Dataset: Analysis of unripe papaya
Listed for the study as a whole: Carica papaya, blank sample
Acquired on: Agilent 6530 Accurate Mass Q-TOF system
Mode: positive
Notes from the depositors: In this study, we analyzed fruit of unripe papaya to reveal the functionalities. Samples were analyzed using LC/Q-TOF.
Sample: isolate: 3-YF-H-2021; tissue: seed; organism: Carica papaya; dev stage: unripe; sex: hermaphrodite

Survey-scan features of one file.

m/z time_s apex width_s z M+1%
174.076 133 2.2e4 4 - -
224.077 133 5.9e3 10 - -
148.072 133 4.8e3 8 - -
207.051 133 4.0e3 9 - -
212.110 135 4.8e3 4 - -
141.957 136 6.7e3 12 - -
249.069 137 2.5e4 5 - -
189.122 137 6.9e3 4 - -
136.061 137 6.4e4 4 1 8
110.009 137 4.9e3 11 - -
291.126 137 4.2e3 5 - -
128.034 138 4.0e3 6 - -
152.055 138 2.1e4 4 - -
262.127 139 8.1e4 7 - -
502.112 139 1.4e4 4 1 23
207.147 139 4.9e3 4 1 19
408.193 139 4.2e3 5 - -
216.121 139 2.1e4 5 1 19
282.138 139 7.7e3 7 - -
146.043 139 5.9e3 5 - -
212.125 140 4.7e3 3 - -
244.118 140 4.5e3 6 - -
280.137 140 3.1e5 7 1 12
130.087 140 1.8e4 5 - -
174.111 140 1.3e4 4 - -
238.090 140 4.8e3 4 - -
219.128 140 4.0e3 3 - -
118.086 141 3.4e5 4 1 6
72.081 141 1.2e5 4 1 5
146.092 141 8.7e3 3 - -
218.135 141 6.7e3 4 - -
177.038 141 1.3e4 4 - -
307.083 141 8.3e3 6 2 25
141.017 141 4.5e3 4 - -
263.088 141 6.5e4 4 1 12
342.137 141 6.8e3 8 1 22
381.181 142 4.9e3 5 1 17
189.087 143 6.9e3 7 - -
321.960 143 1.8e4 10 - -
242.135 143 5.9e3 19 1 22
277.970 143 6.0e3 10 1 15
293.014 144 1.2e4 12 1 12
229.973 144 1.2e4 15 - -
292.020 144 9.9e3 12 - -
131.000 144 8.0e3 11 - -
425.038 144 9.8e3 11 - -
322.967 145 1.2e4 12 - -
291.018 146 4.2e4 12 - -
441.016 146 4.7e3 13 - -
154.003 147 9.7e3 12 2 13
123.010 147 8.1e3 12 - -
146.015 148 5.7e3 12 - -
388.988 149 4.8e3 12 - -
306.995 149 7.6e3 14 - -
222.059 149 8.4e3 5 1 11
148.074 149 4.1e3 5 - -
189.085 149 4.0e3 6 - -
152.021 150 4.2e3 4 - -
274.090 151 5.0e4 15 1 14
238.067 151 5.6e3 10 - -
198.024 151 4.5e3 17 - -
330.057 151 4.5e3 7 1 17
172.975 151 4.2e3 17 1 13
127.071 153 6.3e3 32 - -
203.002 155 4.9e3 20 - -
308.089 159 1.4e4 15 - -
256.126 160 3.4e4 15 - -
257.129 160 4.8e3 15 - -
294.100 161 4.8e3 18 - -
123.054 162 1.4e4 5 1 14
312.109 163 2.2e4 16 1 14
200.126 164 3.6e4 15 - -
141.957 165 9.5e3 23 - -
201.129 165 4.5e3 15 - -
151.038 165 4.0e3 4 - -
158.965 167 5.2e3 22 - -
110.008 167 7.3e3 22 - -
133.031 168 5.4e3 5 - -
162.074 168 4.0e3 8 - -
133.058 168 4.3e3 10 - -
150.057 169 2.3e4 8 - -
351.173 169 4.1e3 11 1 26
127.027 170 4.1e3 18 - -
202.178 170 5.8e3 7 1 20
226.142 172 1.8e5 8 1 13
193.034 172 4.8e3 6 - -
129.017 172 9.7e3 6 - -
210.059 173 1.6e4 5 1 10
147.028 173 4.1e3 5 - -
139.002 173 5.8e3 6 1 13
229.152 173 1.4e4 6 - -
314.101 173 1.1e4 2 - -
175.021 173 7.7e3 6 1 14
245.076 175 4.0e3 2 - -
131.044 176 2.3e4 2 1 14
344.108 177 4.1e4 1 1 15
84.038 177 2.0e4 2 1 7
230.122 177 5.8e3 1 - -
219.118 177 4.9e3 1 - -
200.112 177 4.3e3 1 - -
123.034 177 7.4e3 2 - -
390.180 177 4.9e3 1 - -
127.027 177 4.5e3 1 - -
182.068 177 1.7e5 1 1 9
202.129 177 1.6e5 1 - -
136.065 177 2.9e4 1 - -
177.081 177 4.3e3 2 - -
230.138 178 5.9e3 2 - -
381.182 178 4.1e3 1 - -
141.948 179 5.2e3 3 - -
87.093 179 4.8e3 2 - -
307.183 179 6.6e3 3 - -
132.101 180 4.1e5 4 1 7
86.096 180 9.3e4 4 1 6
229.157 185 1.5e4 6 - -
228.157 186 5.9e4 5 - -
158.964 189 5.0e3 15 1 12
145.048 190 4.4e3 6 - -
342.138 192 6.9e3 6 - -
132.101 194 4.0e5 5 1 7
86.096 195 7.9e4 6 1 6
127.025 199 4.6e3 22 - -
922.010 199 3.8e4 1 - -
228.158 201 1.8e4 6 - -
184.060 202 5.8e3 6 1 23
304.136 213 3.1e4 7 - -
325.065 213 6.0e3 8 - -
107.049 213 8.8e3 7 1 10
305.139 214 5.1e3 6 - -
270.131 232 1.8e4 9 - -
116.069 235 8.3e3 5 1 7
922.010 263 6.1e3 1 - -
270.134 263 4.0e3 2 - -
270.131 274 4.1e3 34 - -
310.126 290 5.0e3 22 - -
328.136 291 2.0e4 28 1 19
222.041 292 5.7e3 9 1 12
139.038 295 7.9e3 12 - -
369.063 295 5.7e3 13 - -
228.157 309 1.4e4 15 1 15
166.085 329 1.7e5 12 - -
120.080 329 5.3e4 12 - -
167.088 330 1.7e4 12 - -
121.083 330 5.3e3 11 - -
922.010 385 2.4e4 1 - -
220.118 393 8.0e3 5 - -
220.116 394 7.9e3 6 1 14
151.035 400 5.6e3 1 - -
135.091 460 5.9e3 13 - -
158.963 483 6.7e3 347 - -
127.023 495 6.6e3 337 - -
125.985 512 4.3e3 340 - -
410.053 536 5.7e3 3 - -
332.098 538 4.5e3 19 - -
314.102 538 4.4e3 24 1 21
331.101 538 1.0e4 23 - -
170.043 539 1.1e4 22 - -
168.047 539 2.2e5 23 - -
434.021 539 6.2e3 30 - -
330.098 540 5.8e4 23 - -
134.059 540 5.7e3 23 - -
858.096 540 4.9e3 20 - -
169.049 540 2.1e4 24 - -
433.025 540 6.8e3 28 - -
410.054 541 7.0e3 22 - -
432.023 541 2.1e4 29 - -
473.049 542 8.9e3 30 - -
448.001 542 8.8e3 31 1 22
490.064 542 7.6e3 29 - -
761.115 542 5.9e3 18 1 47
91.054 543 9.5e3 23 - -
312.087 544 4.4e3 24 - -
922.010 572 4.7e4 1 1 18
158.963 648 7.0e3 113 - -
84.959 649 4.1e3 362 - -
141.957 663 1.2e4 265 - -
110.008 663 1.2e4 419 - -
127.023 679 7.2e3 311 - -
125.985 690 4.2e3 144 - -
158.965 699 6.5e3 8 - -
127.071 700 7.9e3 426 1 8
158.963 708 6.3e3 12 - -
151.034 713 6.7e3 303 - -
158.964 724 6.2e3 51 - -
125.985 738 4.0e3 271 - -
922.010 758 5.4e4 1 1 20
121.051 758 4.7e3 1 - -
158.963 770 5.2e3 111 - -
177.029 810 4.6e3 8 - -
353.060 811 5.2e3 7 1 18
163.058 811 4.2e3 8 1 14
169.041 812 6.5e3 8 2 37
135.043 812 5.0e3 8 - -
332.131 812 7.9e4 7 1 15
315.105 812 2.5e4 7 1 16
337.085 812 6.5e3 7 1 22
383.079 813 4.8e3 8 1 34
299.097 816 5.1e3 7 - -
298.094 817 3.2e4 7 - -
205.095 825 4.0e4 7 1 14
